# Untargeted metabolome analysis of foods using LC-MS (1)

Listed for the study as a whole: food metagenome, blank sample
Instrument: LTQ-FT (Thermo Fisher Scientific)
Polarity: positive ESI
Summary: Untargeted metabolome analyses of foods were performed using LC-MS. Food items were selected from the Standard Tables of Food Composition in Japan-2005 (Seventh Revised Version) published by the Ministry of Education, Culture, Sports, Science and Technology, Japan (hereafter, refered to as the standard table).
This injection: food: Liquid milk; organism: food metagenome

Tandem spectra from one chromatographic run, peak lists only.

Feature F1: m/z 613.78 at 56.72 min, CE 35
222.2184:18.79%
408.2899:30.18%
411.3785:14.89%
433.3427:100.00%
448.1255:55.91%
494.9789:56.30%
548.4125:41.19%
569.1836:41.14%
611.7443:12.92%

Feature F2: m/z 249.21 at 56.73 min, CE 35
116.9744:9.64%
131.1107:3.25%
132.8779:2.15%
147.0885:3.56%
162.9741:2.84%
172.8930:100.00%
175.0515:4.80%
191.2184:4.50%
193.1104:3.34%
203.1955:3.83%
221.2175:3.02%
230.9760:27.54%

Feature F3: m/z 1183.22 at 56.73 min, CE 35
367.0313:7.20%
786.8859:20.25%
898.4792:20.12%
1029.7856:23.18%
1062.9962:15.21%
1068.4342:7.84%
1078.4478:5.36%
1085.5865:60.16%
1094.8079:4.75%
1104.8613:12.94%
1132.9021:67.53%
1136.3108:100.00%
1159.3579:84.52%
1160.0265:14.43%

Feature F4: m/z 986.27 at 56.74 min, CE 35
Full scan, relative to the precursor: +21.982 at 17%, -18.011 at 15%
461.6519:32.67%
711.4899:37.18%
731.0681:39.28%
742.5213:30.03%
849.7311:44.65%
870.5404:53.37%
936.3362:36.23%
938.4919:27.37%
943.1395:100.00%
953.7863:50.34%
963.9272:44.26%
965.9757:65.23%
968.3076:55.47%
969.9846:89.55%

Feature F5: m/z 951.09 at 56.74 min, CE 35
351.8843:9.88%
537.7043:26.64%
723.9166:70.02%
742.1309:43.31%
848.4077:19.78%
849.5414:20.43%
853.0030:4.88%
864.3673:31.86%
871.7978:13.17%
881.0891:6.25%
884.4874:15.45%
915.9414:17.63%
934.5399:100.00%

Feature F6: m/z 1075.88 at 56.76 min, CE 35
730.5759:23.83%
795.8298:73.00%
828.0743:18.37%
937.6597:26.81%
957.9711:50.49%
962.1007:12.03%
978.0999:34.74%
1036.2854:9.35%
1037.8428:70.95%
1054.8079:16.44%
1056.7639:95.36%
1061.2982:100.00%
1062.3667:91.36%
1068.3318:20.07%

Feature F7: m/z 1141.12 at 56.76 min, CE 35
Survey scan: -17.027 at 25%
659.5659:47.24%
762.8500:53.17%
887.4155:100.00%
1032.8657:20.65%
1035.5186:38.50%
1036.6478:68.99%
1074.4860:31.15%

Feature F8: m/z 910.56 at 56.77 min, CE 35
512.4499:9.74%
643.0734:36.52%
685.3293:18.53%
731.0222:27.05%
748.3433:29.49%
764.4135:17.74%
814.2430:20.51%
816.9140:12.28%
888.9030:72.41%
889.7018:90.82%
892.1999:49.46%
895.1910:62.30%
897.4305:100.00%
901.8749:19.69%

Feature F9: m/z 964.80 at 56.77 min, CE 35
601.3855:15.62%
673.1443:34.79%
770.5165:9.31%
828.5355:23.35%
934.0547:100.00%

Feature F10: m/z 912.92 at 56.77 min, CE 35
825.5070:69.19%
826.1475:38.33%
832.7828:20.84%
847.4048:100.00%
864.4756:14.70%
886.6873:8.73%

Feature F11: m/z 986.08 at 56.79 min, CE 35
585.2938:8.89%
679.4866:14.36%
708.8722:10.64%
742.7688:17.57%
768.9682:44.90%
792.5466:24.26%
825.4977:12.06%
861.6111:41.65%
864.9214:10.33%
941.4707:73.49%
942.7957:100.00%
969.8933:42.85%
971.2412:13.21%
975.2878:18.59%

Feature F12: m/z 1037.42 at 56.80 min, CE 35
761.8707:53.03%
763.2302:44.56%
991.8169:42.33%
1009.8113:25.10%
1021.1235:100.00%
1021.8989:36.04%

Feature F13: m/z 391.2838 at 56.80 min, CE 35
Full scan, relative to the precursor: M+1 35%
127.0394:17.24%
149.0267:83.50%
149.8489:43.97%
166.9900:27.76%
167.8655:16.39%
178.1588:10.45%
260.2652:12.15%
278.9791:30.91%
280.0042:79.54%
329.3345:12.10%
333.1171:12.32%
343.0512:100.00%
356.9179:37.87%
374.2248:64.45%

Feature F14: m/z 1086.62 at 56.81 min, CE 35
632.9287:12.14%
784.4906:60.60%
1020.8987:12.65%
1023.4595:13.67%
1030.5388:96.97%
1046.6265:100.00%
1054.8147:99.22%

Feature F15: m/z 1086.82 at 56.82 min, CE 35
887.4927:100.00%
916.7717:22.60%
983.5383:38.38%
1052.6488:10.05%

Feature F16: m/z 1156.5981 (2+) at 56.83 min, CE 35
1122.6482:5.35%
1179.9396:5.42%
1251.4025:7.48%
1268.9778:5.25%
1880.9989:7.12%
1913.7264:24.00%
1931.9503:12.96%
1952.2325:18.36%
1970.3019:7.02%
1981.7844:10.73%
1982.8334:9.97%
1986.7533:20.10%
1989.7802:9.63%
1994.2917:100.00%

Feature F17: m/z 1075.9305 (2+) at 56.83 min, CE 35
1859.3972:9.81%
1914.2277:18.38%
1956.2722:24.77%
1970.7699:24.43%
1972.8929:23.32%
1980.4552:76.86%
1982.9288:48.46%
1985.1135:46.83%
1989.2556:100.00%
1991.3679:14.77%
1992.0409:27.54%
1994.9904:14.87%
1995.7147:90.67%
1998.7279:12.32%

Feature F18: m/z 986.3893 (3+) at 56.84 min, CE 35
1006.2339:23.99%
1035.9409:25.37%
1055.1379:26.71%
1273.3361:22.75%
1924.7917:61.04%
1932.3314:23.22%
1948.3678:18.98%
1974.3173:24.90%
1977.7336:75.54%
1979.7947:97.22%
1985.3586:52.15%
1987.0334:30.71%
1989.9786:100.00%
1992.9889:82.03%

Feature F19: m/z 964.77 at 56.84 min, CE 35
451.4539:32.93%
611.4435:47.51%
660.0444:30.57%
729.9500:51.07%
775.5552:47.49%
792.3701:23.07%
838.2529:25.02%
864.7812:26.10%
890.7221:27.37%
904.8937:42.63%
916.7484:25.12%
920.5691:31.32%
922.9757:37.04%
924.5865:100.00%

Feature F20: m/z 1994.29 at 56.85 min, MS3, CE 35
1858.0481:7.65%
1909.2131:13.93%
1923.4246:15.03%
1933.5801:21.28%
1958.3481:31.37%
1965.3474:6.96%
1970.4343:40.55%
1981.7395:16.15%
1983.7134:100.00%
1984.6997:30.52%
1985.7605:10.39%
1988.3384:21.13%
1989.7556:10.00%
1991.5383:12.70%

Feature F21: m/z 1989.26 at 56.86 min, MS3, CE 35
1842.7886:52.25%
1895.6897:14.71%
1916.7097:14.38%
1929.6394:17.82%
1940.3958:28.69%
1947.0137:13.59%
1956.6780:12.88%
1961.0513:15.19%
1962.8008:14.81%
1965.7949:35.03%
1972.1760:14.69%
1975.7251:90.04%
1982.7834:100.00%
1984.6528:81.45%

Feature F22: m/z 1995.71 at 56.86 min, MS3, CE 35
1882.7971:39.60%
1916.4143:24.13%
1961.4246:22.25%
1964.7927:68.75%
1966.3047:20.24%
1972.2222:23.83%
1974.0217:35.40%
1976.4817:48.00%
1977.5950:100.00%
1979.6731:58.79%
1980.4792:73.24%
1986.1414:42.16%
1990.3308:20.36%
1991.5872:20.94%

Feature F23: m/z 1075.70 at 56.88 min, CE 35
632.6333:15.88%
1053.5524:100.00%
1057.8960:4.25%

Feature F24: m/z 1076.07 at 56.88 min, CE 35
574.9645:43.19%
678.7509:78.66%
780.5602:88.38%
786.9641:62.84%
804.8462:90.23%
851.6415:90.82%
857.7040:52.73%
859.8256:54.35%
968.7144:40.82%
998.9540:50.34%
1014.4492:61.33%
1029.6794:69.24%
1056.6327:100.00%
1059.6304:69.82%

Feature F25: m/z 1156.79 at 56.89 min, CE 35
841.9291:23.54%
1139.2917:100.00%

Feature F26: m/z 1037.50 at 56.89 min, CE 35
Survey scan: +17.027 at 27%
502.9153:53.76%
512.5459:28.17%
555.4318:42.55%
624.5000:23.57%
709.4950:91.75%
817.3199:38.77%
865.0021:55.62%
960.2418:46.61%
966.9082:24.94%
984.1256:76.12%
1000.9463:73.68%
1004.7288:100.00%
1019.4274:68.46%

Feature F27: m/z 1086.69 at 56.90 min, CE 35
637.5863:11.30%
671.6667:11.29%
917.9554:100.00%
983.9565:12.04%
1051.7191:31.59%
1057.9785:10.00%
1059.4578:21.24%

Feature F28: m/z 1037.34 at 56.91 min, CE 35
485.0707:47.07%
761.9527:11.57%
830.2800:64.70%
838.5299:27.00%
846.6439:63.62%
883.1492:9.37%
896.7913:16.16%
969.6946:48.27%
1008.9094:18.03%
1009.9124:11.55%
1018.8059:30.15%
1019.8596:100.00%

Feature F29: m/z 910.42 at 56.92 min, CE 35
503.0187:3.65%
596.1693:22.53%
627.2084:14.00%
673.5822:8.45%
783.7812:4.35%
854.7834:26.00%
856.8946:3.98%
861.2596:100.00%
865.5095:12.65%
886.3842:18.95%
894.1061:10.67%
894.7938:20.02%
898.7054:13.37%
900.0035:8.26%

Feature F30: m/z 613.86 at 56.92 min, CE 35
284.7184:8.22%
441.2855:20.10%
491.4433:22.84%
504.8834:69.92%
509.1351:28.49%
531.5921:27.32%
560.3322:20.91%
570.3120:100.00%
583.3148:10.42%
592.6650:24.63%
596.1945:88.48%
597.1323:26.37%

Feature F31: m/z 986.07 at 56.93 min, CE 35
440.3238:11.47%
497.2708:23.65%
583.5039:10.33%
673.0128:23.72%
799.5575:10.18%
846.7380:10.77%
853.3088:13.24%
868.2128:41.31%
885.9863:8.81%
937.7548:60.94%
940.6864:100.00%
969.4229:98.88%
970.0420:40.04%
973.6345:18.59%

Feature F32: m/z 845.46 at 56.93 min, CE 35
340.9673:33.20%
569.6560:61.87%
584.9603:100.00%
629.6827:14.60%
694.4672:48.14%
763.8288:75.24%
778.4301:12.33%
818.8970:15.06%
829.5085:42.50%

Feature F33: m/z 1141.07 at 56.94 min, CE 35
511.6308:100.00%

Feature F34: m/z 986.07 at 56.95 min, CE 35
575.5507:20.29%
672.7090:18.10%
726.0918:40.97%
742.7610:20.90%
748.5083:15.78%
792.3682:27.29%
825.4657:23.57%
865.0599:24.49%
937.3275:14.23%
941.1877:16.11%
942.2892:14.00%
944.0674:20.23%
968.0756:29.64%
969.2965:100.00%

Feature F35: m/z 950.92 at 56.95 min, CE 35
442.5386:23.14%
555.2873:12.66%
576.1785:12.93%
679.3716:9.25%
680.5716:14.26%
760.7437:11.65%
793.4413:8.84%
816.3387:100.00%
899.5964:31.35%
900.6542:11.05%
910.9194:71.09%
911.8769:21.83%
932.8167:83.69%
934.2388:80.42%

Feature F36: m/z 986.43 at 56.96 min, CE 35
486.1149:34.42%
719.5172:49.85%
754.1274:50.34%
787.5012:35.74%
828.0092:100.00%
882.4857:43.07%
900.4575:53.37%
921.5278:54.54%
964.5870:53.76%
965.9036:93.60%
966.9205:98.63%
968.2463:74.85%
969.7026:75.24%
970.9358:54.54%

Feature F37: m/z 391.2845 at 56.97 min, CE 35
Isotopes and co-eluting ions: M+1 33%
138.9874:15.26%
148.9821:100.00%
150.0116:54.83%
167.0223:22.27%
167.8328:17.79%
183.0157:13.95%
260.7116:11.96%
278.9114:23.69%
280.0524:39.14%
289.0384:11.46%
325.1998:26.27%
351.0064:14.39%
357.2546:28.83%
374.2876:31.20%

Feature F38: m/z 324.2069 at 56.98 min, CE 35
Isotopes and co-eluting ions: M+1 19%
268.1833:100.00%

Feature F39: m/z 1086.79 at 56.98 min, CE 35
714.7928:31.88%
873.3254:42.92%
968.3007:7.13%
993.7012:15.76%
994.4993:32.28%
1004.3929:100.00%
1008.0503:6.00%
1009.2168:55.42%
1009.9849:14.14%
1020.5881:27.44%
1034.7286:20.26%
1076.3722:33.89%

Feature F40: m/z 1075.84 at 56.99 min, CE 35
731.3671:29.64%
754.6052:31.49%
769.7720:24.06%
781.7290:6.04%
792.0865:28.32%
1003.8687:72.90%
1004.4856:29.71%
1016.5289:9.06%
1026.0642:100.00%
1035.1672:12.81%
1052.5000:29.13%
1055.1278:73.44%
1057.3376:5.38%

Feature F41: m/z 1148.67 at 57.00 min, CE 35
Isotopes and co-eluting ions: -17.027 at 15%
437.4963:7.35%
548.4420:18.16%
812.0869:23.54%
900.3568:76.90%
1036.6580:100.00%
1121.0967:8.07%
1146.1633:8.78%

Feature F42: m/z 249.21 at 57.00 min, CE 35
100.9402:2.52%
116.8667:6.07%
152.0104:3.04%
173.0912:100.00%
174.8629:8.70%
189.0101:2.55%
191.0610:3.39%
193.1986:4.18%
199.9016:2.64%
213.0918:5.63%
231.0485:16.85%

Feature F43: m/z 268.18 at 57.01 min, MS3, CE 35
212.0736:100.00%
252.2491:8.72%

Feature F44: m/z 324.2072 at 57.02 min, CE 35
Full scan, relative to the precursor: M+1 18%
212.1728:3.31%
268.1423:100.00%

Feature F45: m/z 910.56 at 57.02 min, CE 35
427.8745:20.03%
475.5826:14.56%
604.8240:4.12%
631.9138:8.84%
734.4504:8.53%
742.2802:32.50%
742.9682:13.11%
754.9006:21.34%
762.1006:100.00%
855.3941:15.76%
885.6889:4.14%
900.0724:4.98%

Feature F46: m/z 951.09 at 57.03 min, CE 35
579.0077:49.46%
623.3819:34.01%
726.2093:100.00%
731.8707:36.01%
740.2634:68.80%
836.8250:32.20%
881.8809:41.19%
886.4255:33.52%
887.2959:41.11%
898.8461:55.96%
905.6149:47.85%
909.9281:44.38%
923.5823:38.43%
932.7468:33.89%

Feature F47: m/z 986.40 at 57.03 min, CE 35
610.7296:23.96%
688.6353:26.51%
725.5210:27.98%
731.6719:48.14%
880.3907:23.00%
895.8428:25.12%
915.0785:100.00%
941.2092:36.96%
942.4993:48.51%
944.3984:38.67%
963.0781:42.87%
964.1042:30.32%
965.9357:25.17%
970.3763:22.01%

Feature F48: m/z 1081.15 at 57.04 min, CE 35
492.9758:32.20%
660.2498:23.63%
725.9731:56.35%
805.1632:36.84%
915.3518:100.00%

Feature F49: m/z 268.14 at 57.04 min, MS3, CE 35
212.1161:100.00%
252.0871:11.30%

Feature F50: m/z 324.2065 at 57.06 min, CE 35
212.1907:2.49%
268.1551:100.00%

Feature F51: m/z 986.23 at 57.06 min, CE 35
577.1520:22.25%
742.5757:18.27%
754.8597:52.73%
866.6918:34.67%
868.9786:23.96%
890.9530:22.68%
895.1086:31.84%
921.7621:18.14%
941.2650:55.86%
942.4100:20.03%
944.2773:24.48%
964.5269:17.83%
965.8490:100.00%
969.2275:20.43%

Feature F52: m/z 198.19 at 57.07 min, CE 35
68.9882:26.90%
82.8984:100.00%
92.9342:29.39%
94.9115:20.07%
96.9471:75.00%
99.9763:34.72%
106.9571:63.53%
113.9768:30.40%
121.0322:54.88%
124.9819:33.96%
128.0535:45.41%
139.0523:27.29%
163.0645:25.49%
180.1389:31.76%

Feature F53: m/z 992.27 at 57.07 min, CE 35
492.7874:48.88%
860.7124:27.54%
884.9988:80.32%
887.3536:32.23%
912.1351:57.96%
915.0475:18.01%
937.9241:86.77%
940.1257:31.62%
942.6733:30.66%
951.7780:31.62%
958.2258:20.10%
964.5042:100.00%
965.8815:63.82%
978.1476:31.32%

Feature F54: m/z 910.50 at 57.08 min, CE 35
482.0496:20.09%
682.4214:83.06%
719.2447:39.45%
759.4616:100.00%
760.2580:22.72%
792.7813:21.96%
810.4841:19.63%
811.2359:24.26%
832.3405:89.16%
871.0280:35.82%
874.5771:19.95%
890.7686:53.66%
892.2198:46.63%
893.5709:63.48%

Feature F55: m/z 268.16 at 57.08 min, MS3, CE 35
212.1220:100.00%
252.1692:5.67%

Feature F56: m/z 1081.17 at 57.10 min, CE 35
562.4021:55.37%
638.5162:41.65%
800.8379:36.82%
833.4709:39.70%
853.6790:31.79%
870.7970:36.25%
915.4644:63.09%
940.8596:92.09%
983.3843:36.43%
985.7478:45.83%
988.7413:74.46%
1025.0322:100.00%
1027.1887:31.42%
1059.2148:80.71%

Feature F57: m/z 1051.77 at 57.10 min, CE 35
607.3591:18.84%
711.1669:13.05%
732.5436:24.34%
818.9812:48.05%
838.0050:9.88%
898.4547:12.54%
935.2024:45.97%
956.4111:13.32%
997.8131:44.02%
1003.3135:47.49%
1014.8292:46.04%
1030.9807:21.19%
1033.3805:100.00%
1045.8491:11.85%

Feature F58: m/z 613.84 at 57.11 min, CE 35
392.1946:9.67%
437.2732:14.77%
483.2693:16.02%
515.6746:29.13%
554.6865:38.60%
566.1747:56.35%
578.0945:24.15%
595.2675:74.90%
596.2750:100.00%
596.8873:18.12%

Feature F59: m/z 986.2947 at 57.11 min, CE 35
654.4663:25.59%
743.6660:28.10%
785.8029:26.10%
843.6238:32.52%
870.4924:29.10%
897.2273:46.34%
916.7377:65.28%
937.5989:40.60%
942.9150:52.20%
944.9036:70.41%
959.1908:100.00%
962.8085:34.35%
963.5527:25.27%
969.6089:67.72%

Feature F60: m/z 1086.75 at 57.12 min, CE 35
469.3345:7.79%
621.5760:11.16%
784.0963:30.03%
788.6949:9.81%
917.1852:64.11%
992.2368:100.00%
996.7432:8.69%
1004.5464:18.13%
1008.3276:62.26%
1022.8075:18.62%
1028.8398:76.71%
1033.2832:30.15%
